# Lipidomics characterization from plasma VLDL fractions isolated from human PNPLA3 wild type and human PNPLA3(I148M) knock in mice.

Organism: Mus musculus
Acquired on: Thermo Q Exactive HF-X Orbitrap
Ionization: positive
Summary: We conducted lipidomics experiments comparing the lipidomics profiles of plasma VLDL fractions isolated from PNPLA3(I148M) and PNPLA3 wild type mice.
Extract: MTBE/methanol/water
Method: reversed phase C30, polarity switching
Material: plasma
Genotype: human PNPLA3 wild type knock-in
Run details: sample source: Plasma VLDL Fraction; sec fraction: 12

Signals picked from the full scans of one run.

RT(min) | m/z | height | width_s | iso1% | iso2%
0.04 | 415.3033 | 4.7e5 | 3 | - | -
0.04 | 298.2740 | 4.3e5 | 3 | - | -
0.04 | 399.3082 | 3.2e5 | 3 | - | -
0.04 | 429.3190 | 3.2e5 | 3 | - | -
0.04 | 498.4004 | 3.1e5 | 5 | - | -
0.04 | 205.1448 | 2.8e5 | 5 | - | -
0.04 | 520.3392 | 2.6e5 | 3 | - | -
0.04 | 214.1299 | 2.4e5 | 5 | - | -
0.04 | 261.1305 | 2.4e5 | 4 | - | -
0.04 | 223.1190 | 2.3e5 | 5 | - | -
0.04 | 243.1088 | 2.1e5 | 4 | - | -
0.04 | 834.6083 | 2.0e5 | 5 | - | -
0.04 | 231.1448 | 2.0e5 | 5 | - | -
0.04 | 370.3318 | 1.8e5 | 5 | - | -
0.04 | 376.3191 | 1.8e5 | 4 | - | -
0.04 | 327.2015 | 1.5e5 | 5 | - | -
0.04 | 331.1724 | 1.4e5 | 4 | - | -
0.04 | 248.1350 | 1.3e5 | 5 | - | -
0.04 | 572.4644 | 1.1e5 | 5 | - | -
0.04 | 222.1350 | 1.0e5 | 6 | - | -
0.05 | 344.2280 | 3.8e5 | 4 | - | -
0.05 | 388.2542 | 3.8e5 | 4 | - | -
0.05 | 776.5746 | 3.2e5 | 5 | 38 | -
0.05 | 732.5477 | 3.1e5 | 4 | 46 | -
0.05 | 557.4458 | 3.0e5 | 4 | - | -
0.05 | 305.1569 | 2.9e5 | 3 | - | -
0.05 | 432.2807 | 2.8e5 | 4 | - | -
0.05 | 215.1139 | 2.6e5 | 5 | - | -
0.05 | 457.2772 | 2.5e5 | 4 | - | -
0.05 | 281.1357 | 2.3e5 | 5 | - | -
0.05 | 203.1390 | 2.0e5 | 4 | - | -
0.05 | 244.1404 | 1.9e5 | 5 | - | -
0.05 | 207.1604 | 1.9e5 | 6 | - | -
0.05 | 452.3586 | 1.9e5 | 4 | - | -
0.05 | 266.2228 | 1.8e5 | 5 | - | -
0.05 | 237.1346 | 1.8e5 | 5 | - | -
0.05 | 213.0982 | 1.7e5 | 5 | - | -
0.05 | 393.3210 | 1.7e5 | 5 | - | -
0.05 | 200.9960 | 1.6e5 | 5 | - | -
0.05 | 211.0925 | 1.6e5 | 5 | - | -
